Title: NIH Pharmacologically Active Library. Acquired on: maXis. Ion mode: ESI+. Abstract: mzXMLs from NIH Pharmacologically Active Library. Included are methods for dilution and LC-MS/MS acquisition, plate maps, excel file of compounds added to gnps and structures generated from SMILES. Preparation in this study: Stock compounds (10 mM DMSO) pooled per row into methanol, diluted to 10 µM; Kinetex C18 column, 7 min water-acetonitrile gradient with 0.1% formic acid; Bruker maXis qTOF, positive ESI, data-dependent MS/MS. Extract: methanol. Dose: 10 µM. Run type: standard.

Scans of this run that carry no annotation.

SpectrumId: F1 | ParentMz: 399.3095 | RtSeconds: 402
108.081 67
114.086 65
123.114 70
157.086 67
175.013 72
190.165 76
191.012 82
202.103 77
222.220 75
225.042 67
256.089 75
312.307 76
397.320 102
399.306 1000
//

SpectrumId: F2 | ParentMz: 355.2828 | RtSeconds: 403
93.063 607
106.034 982
107.053 874
115.056 643
148.964 178
174.053 768
186.943 750
211.166 661
220.943 839
282.843 732
310.211 518
313.359 1000
326.809 464
338.340 661
//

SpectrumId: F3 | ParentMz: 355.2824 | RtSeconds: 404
101.084 282
113.077 331
121.070 331
123.131 355
135.076 411
145.043 306
158.928 339
164.167 298
184.104 427
197.131 314
281.138 290
295.172 290
309.048 306
355.281 1000
//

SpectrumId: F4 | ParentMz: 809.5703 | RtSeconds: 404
61.907 1000
209.075 813
223.129 627
226.957 678
279.229 627
320.859 712
336.289 712
423.830 695
451.996 627
485.096 695
574.323 627
667.262 627
755.362 729
769.238 813
//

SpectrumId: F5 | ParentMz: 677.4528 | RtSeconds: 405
320.867 627
372.942 814
374.300 729
397.174 864
397.225 780
408.813 814
435.136 712
436.009 627
506.335 695
545.325 729
549.287 712
637.559 729
661.445 712
675.380 1000
//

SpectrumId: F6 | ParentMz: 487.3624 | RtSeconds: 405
147.994 362
177.168 352
191.122 533
193.086 409
247.082 448
270.125 400
297.032 428
298.265 438
326.205 371
331.724 419
333.060 448
445.288 371
485.349 838
487.359 1000
//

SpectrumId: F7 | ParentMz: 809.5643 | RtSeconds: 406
155.953 578
159.103 688
162.902 797
175.134 812
248.865 1000
288.924 688
365.880 688
381.240 703
474.303 688
479.131 594
491.319 672
518.355 625
524.126 766
664.325 828
//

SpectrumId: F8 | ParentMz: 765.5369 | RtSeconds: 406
220.940 62
265.973 69
285.174 76
370.022 70
372.031 64
397.888 64
480.269 66
518.364 67
588.877 70
603.788 67
701.422 69
744.537 64
750.807 75
765.530 1000
//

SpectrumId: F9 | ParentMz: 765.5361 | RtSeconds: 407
158.963 85
213.109 77
240.849 83
320.232 90
416.787 85
421.248 75
429.330 81
458.165 85
571.816 86
576.753 88
622.144 83
637.343 94
704.921 79
765.530 1000
//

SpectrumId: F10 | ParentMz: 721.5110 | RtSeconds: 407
186.125 781
205.045 616
245.065 575
249.918 534
269.863 657
313.684 630
344.249 616
386.266 657
387.158 616
448.848 781
463.347 589
512.008 602
526.293 1000
661.030 616
//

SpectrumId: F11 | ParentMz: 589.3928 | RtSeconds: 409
143.034 294
172.991 349
271.868 274
283.171 267
301.135 370
373.211 260
393.153 329
394.164 253
438.255 301
474.775 281
499.132 308
544.284 308
587.042 336
589.390 1000
//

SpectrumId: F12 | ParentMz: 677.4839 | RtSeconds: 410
48.966 35
97.098 32
117.095 34
208.080 33
221.041 35
229.881 30
259.130 43
280.971 35
409.118 38
483.248 34
541.455 43
595.400 34
615.386 37
677.478 1000
//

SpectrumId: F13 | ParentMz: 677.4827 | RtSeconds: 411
136.051 55
177.168 52
184.897 42
191.122 45
242.839 42
321.255 39
340.757 42
349.086 54
373.969 52
420.069 52
460.849 44
553.976 46
658.214 39
677.475 1000
//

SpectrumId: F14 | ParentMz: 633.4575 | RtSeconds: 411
158.965 57
307.175 57
323.231 49
337.729 48
338.187 54
379.218 57
388.115 49
437.247 49
442.429 57
495.519 48
496.468 50
557.430 48
575.387 51
633.451 1000
//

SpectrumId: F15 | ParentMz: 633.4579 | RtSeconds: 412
133.094 35
181.154 37
221.092 34
227.119 33
235.180 38
284.297 33
388.946 33
391.120 35
391.309 33
413.163 33
492.074 32
547.922 33
631.465 36
633.453 1000
//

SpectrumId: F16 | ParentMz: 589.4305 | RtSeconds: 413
95.088 36
133.080 42
137.131 40
190.091 42
250.180 66
339.113 36
343.190 40
393.205 55
394.212 41
413.385 38
427.000 44
501.394 40
587.313 40
589.426 1000
//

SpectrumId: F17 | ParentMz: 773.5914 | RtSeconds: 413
163.108 143
203.142 122
219.173 923
220.179 312
225.891 118
305.190 154
416.702 136
454.280 149
460.196 120
509.341 118
510.347 167
716.495 152
771.573 482
773.581 1000
//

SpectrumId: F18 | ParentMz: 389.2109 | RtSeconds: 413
91.056 368
144.050 368
171.096 307
192.093 337
206.106 313
223.043 319
247.110 479
251.102 675
261.122 1000
265.120 325
276.188 362
279.136 785
293.155 313
368.806 307
//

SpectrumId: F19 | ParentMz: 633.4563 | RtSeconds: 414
101.076 157
141.986 117
236.161 133
243.957 139
289.279 139
307.057 111
350.303 198
369.907 114
504.022 136
565.357 148
574.328 145
589.853 133
614.083 117
633.458 1000
//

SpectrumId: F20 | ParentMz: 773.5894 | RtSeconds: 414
145.096 261
163.108 239
177.953 278
219.170 1000
220.172 250
249.132 350
287.181 233
305.187 239
381.228 261
509.330 372
511.368 306
644.428 244
753.498 244
773.583 755
//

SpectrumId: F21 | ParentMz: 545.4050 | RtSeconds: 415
103.016 39
107.051 35
115.024 41
151.156 37
185.119 40
214.168 48
261.133 41
310.189 37
332.827 38
349.179 51
382.266 37
428.893 36
464.917 44
545.398 1000
//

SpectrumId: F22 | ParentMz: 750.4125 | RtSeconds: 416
184.172 410
301.150 508
303.780 377
340.845 385
402.818 369
437.806 385
508.788 369
534.765 426
540.705 353
590.287 394
693.411 361
709.374 1000
711.373 721
712.368 574
//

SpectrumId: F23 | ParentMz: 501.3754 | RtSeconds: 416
72.880 121
162.047 112
178.932 89
186.092 94
200.107 114
219.127 94
235.134 96
236.136 103
296.144 105
305.150 114
375.980 103
392.179 101
499.384 92
501.371 1000
//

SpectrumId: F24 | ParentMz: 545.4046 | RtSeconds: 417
123.113 45
163.105 42
165.022 47
265.172 37
335.140 39
349.184 82
379.303 41
473.245 37
481.796 42
503.312 37
505.341 79
509.277 38
536.146 48
545.402 1000
//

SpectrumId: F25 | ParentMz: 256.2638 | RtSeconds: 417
52.924 441
95.051 441
102.091 745
128.067 372
130.125 441
130.951 402
131.005 372
133.092 578
156.079 372
170.157 549
171.111 1000
172.178 451
198.124 520
236.033 490
//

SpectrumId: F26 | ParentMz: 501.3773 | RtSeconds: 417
121.066 34
149.061 37
151.141 33
183.074 34
184.113 33
184.887 38
225.912 34
231.795 41
250.170 35
278.767 37
280.271 34
306.156 34
483.248 35
501.374 1000
//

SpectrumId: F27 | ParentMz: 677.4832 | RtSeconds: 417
158.965 170
268.961 144
306.959 196
342.180 144
343.184 155
363.003 148
366.215 173
421.326 247
445.422 155
459.401 162
511.251 151
568.499 173
636.860 207
677.477 1000
//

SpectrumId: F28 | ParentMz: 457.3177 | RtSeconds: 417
173.135 733
175.132 733
179.102 1000
206.919 834
223.001 733
249.107 750
250.183 717
271.097 717
301.087 783
316.184 783
408.973 750
441.165 983
443.224 700
455.346 817
//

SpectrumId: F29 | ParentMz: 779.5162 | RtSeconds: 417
173.083 1000
215.974 678
226.951 785
301.149 697
340.151 697
523.388 1000
526.480 732
578.394 732
584.590 732
585.683 785
594.395 732
735.467 732
738.461 714
777.152 732
//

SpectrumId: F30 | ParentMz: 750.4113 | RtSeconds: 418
182.082 232
227.200 260
257.125 232
313.775 281
459.294 243
611.466 281
680.354 260
686.442 297
693.327 378
695.370 270
709.372 1000
710.377 670
711.377 773
712.383 270
//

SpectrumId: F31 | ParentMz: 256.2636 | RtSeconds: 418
90.870 322
102.090 705
129.067 302
130.946 356
139.112 302
145.016 269
168.831 362
171.075 295
171.103 302
197.120 282
198.126 282
204.868 282
211.120 315
256.261 1000
//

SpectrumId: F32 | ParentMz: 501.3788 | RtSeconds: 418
133.091 857
172.879 821
175.121 893
199.100 911
226.873 964
282.127 1000
305.151 875
337.100 839
338.739 875
344.348 875
372.250 857
375.725 928
482.460 946
499.247 928
//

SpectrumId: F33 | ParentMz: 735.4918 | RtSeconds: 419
123.115 190
264.197 186
274.117 171
368.346 171
387.256 178
405.290 182
410.307 178
466.312 194
481.001 171
530.410 167
545.966 178
679.435 198
733.538 167
735.486 1000
//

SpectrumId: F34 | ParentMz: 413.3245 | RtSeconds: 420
107.082 110
134.094 143
163.143 137
177.083 146
185.034 122
286.126 116
299.741 170
351.786 116
371.236 122
375.239 173
393.275 113
394.393 116
398.006 110
413.319 1000
//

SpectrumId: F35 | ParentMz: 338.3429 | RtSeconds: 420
60.061 135
125.095 124
128.101 154
149.127 135
150.088 265
152.110 138
156.077 141
195.086 419
197.984 176
221.118 149
224.126 1000
225.129 138
252.122 143
336.252 208
//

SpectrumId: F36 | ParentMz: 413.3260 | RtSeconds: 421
70.090 109
97.106 128
107.086 100
120.049 88
122.086 86
132.007 79
184.110 86
273.169 86
286.166 98
294.243 79
323.714 85
354.004 85
392.388 86
413.322 1000
//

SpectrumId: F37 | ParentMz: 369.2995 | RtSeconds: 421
105.071 159
136.116 178
161.121 131
174.069 192
233.106 192
240.169 159
268.988 154
284.119 173
311.182 201
311.207 145
325.342 164
334.277 145
352.279 150
369.296 1000
//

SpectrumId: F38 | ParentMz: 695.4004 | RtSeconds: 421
129.986 549
256.130 472
258.147 527
265.967 561
286.220 571
331.285 472
336.304 472
346.776 461
456.696 615
485.240 517
691.454 648
691.464 681
692.462 1000
693.458 604
//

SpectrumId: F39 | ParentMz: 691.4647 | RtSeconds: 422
100.106 440
174.905 380
248.981 450
277.094 420
295.874 380
325.259 500
328.931 430
374.804 380
425.918 530
437.139 470
533.348 390
554.243 400
688.440 400
691.456 1000
//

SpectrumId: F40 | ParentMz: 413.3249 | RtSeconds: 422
95.084 97
109.060 92
123.113 97
158.086 117
207.965 102
210.124 92
211.114 97
248.944 112
304.009 110
323.224 120
359.138 100
382.169 112
411.392 92
413.319 1000
//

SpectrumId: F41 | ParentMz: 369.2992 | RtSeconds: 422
54.909 719
95.084 684
145.084 684
150.086 772
161.065 754
197.106 684
217.120 789
256.783 860
257.090 649
278.000 772
291.161 1000
294.188 596
312.219 912
324.245 649
//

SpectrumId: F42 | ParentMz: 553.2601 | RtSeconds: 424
91.056 102
99.119 91
133.066 91
173.023 94
229.908 91
235.098 91
264.139 96
285.149 98
313.177 221
355.834 89
419.183 291
551.354 102
551.425 126
553.252 1000
//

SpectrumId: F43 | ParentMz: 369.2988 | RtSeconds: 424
52.000 437
108.013 385
120.078 415
143.081 304
163.978 304
181.143 378
216.135 319
230.811 274
231.202 363
270.236 281
276.184 400
310.200 370
352.227 326
369.296 1000
//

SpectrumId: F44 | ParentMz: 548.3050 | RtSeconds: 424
107.082 408
119.079 1000
133.066 459
155.072 418
240.179 479
247.201 418
287.134 428
292.205 531
313.201 428
333.110 408
391.269 398
443.425 398
509.372 408
545.396 796
//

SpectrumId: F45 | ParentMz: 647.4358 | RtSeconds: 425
118.090 436
137.009 505
242.851 446
264.110 475
283.188 525
301.163 465
347.176 456
403.274 426
561.143 406
603.392 406
603.461 406
625.415 475
645.499 456
647.434 1000
//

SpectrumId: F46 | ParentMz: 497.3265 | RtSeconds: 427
65.921 565
121.105 707
152.031 511
173.067 511
239.929 522
242.101 641
253.746 609
254.943 522
270.835 554
271.130 554
281.812 533
339.213 522
411.252 1000
456.313 587
//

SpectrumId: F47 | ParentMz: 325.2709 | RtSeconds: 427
115.965 602
140.142 430
154.866 441
157.096 419
159.065 462
177.118 516
178.963 495
185.120 1000
202.006 398
225.104 473
280.147 591
305.165 495
311.059 505
325.266 473
//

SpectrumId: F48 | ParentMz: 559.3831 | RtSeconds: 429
78.029 326
176.152 257
198.135 257
259.024 274
290.903 229
357.231 217
479.352 292
494.828 229
511.368 303
513.422 229
518.367 240
519.374 257
557.462 263
559.376 1000
//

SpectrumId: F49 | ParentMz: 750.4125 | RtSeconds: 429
119.053 191
184.175 198
315.060 179
316.124 179
387.206 260
422.217 191
431.692 206
467.331 218
693.353 225
694.350 237
709.377 870
710.383 553
711.381 1000
712.375 256
//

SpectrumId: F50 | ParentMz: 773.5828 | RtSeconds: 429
117.095 183
145.105 240
163.107 276
171.057 168
196.173 172
219.172 1000
390.195 186
501.464 161
507.298 161
554.411 168
631.907 165
771.480 333
771.569 735
773.580 473
//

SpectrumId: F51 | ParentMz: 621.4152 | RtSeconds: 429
107.084 628
145.067 590
154.169 609
184.888 505
213.108 400
240.956 467
264.841 409
265.182 400
315.109 400
340.356 495
383.169 457
561.463 457
619.457 419
621.421 1000
//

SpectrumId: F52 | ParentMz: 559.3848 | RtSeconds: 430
107.963 325
128.105 284
241.083 260
252.148 225
254.010 237
254.892 266
277.151 308
278.963 231
340.309 225
391.305 237
415.492 278
555.241 225
557.519 237
559.385 1000
//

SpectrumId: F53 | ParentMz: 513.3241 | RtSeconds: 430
119.055 619
145.103 631
156.095 763
177.089 592
193.160 631
235.015 724
248.181 671
252.129 803
256.143 631
277.114 658
287.167 1000
291.100 631
383.193 631
425.261 645
//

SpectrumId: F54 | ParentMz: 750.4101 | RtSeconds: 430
158.968 243
237.101 165
271.087 169
421.269 181
531.662 185
553.376 251
630.402 169
693.329 424
693.359 420
694.346 288
709.379 1000
710.381 486
711.360 358
711.393 259
//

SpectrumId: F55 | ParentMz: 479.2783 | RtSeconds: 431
119.083 461
147.120 461
184.889 487
271.166 417
294.042 417
311.295 374
335.210 330
337.096 383
369.081 452
391.214 313
395.367 322
476.338 417
477.325 426
479.272 1000
//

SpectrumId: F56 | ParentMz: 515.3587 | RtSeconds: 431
95.078 144
116.019 134
121.094 167
149.137 144
158.093 186
159.116 141
167.064 141
174.132 163
228.958 180
236.133 131
396.238 150
453.800 154
498.497 167
515.352 1000
//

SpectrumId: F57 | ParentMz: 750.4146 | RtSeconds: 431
113.058 162
219.207 165
346.120 169
369.919 162
478.246 158
632.388 162
655.285 169
694.363 305
695.351 202
696.336 217
709.373 1000
710.385 456
711.372 831
712.375 371
//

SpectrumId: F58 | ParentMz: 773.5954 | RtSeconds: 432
77.991 288
207.211 307
208.962 314
211.994 274
219.174 1000
220.176 529
249.125 294
422.336 340
467.091 294
599.350 379
662.177 288
730.564 320
770.386 294
771.578 288
//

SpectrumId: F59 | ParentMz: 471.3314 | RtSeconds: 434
129.984 199
146.099 209
159.086 296
228.152 265
300.842 286
308.747 194
311.302 199
368.301 204
410.190 250
438.293 342
457.522 281
464.925 224
469.291 209
471.326 1000
//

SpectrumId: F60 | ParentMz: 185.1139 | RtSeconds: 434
112.070 457
115.086 207
118.045 402
127.049 435
141.053 315
153.051 435
155.057 1000
159.083 359
166.062 467
168.074 130
169.074 902
170.087 522
171.078 467
171.109 446
//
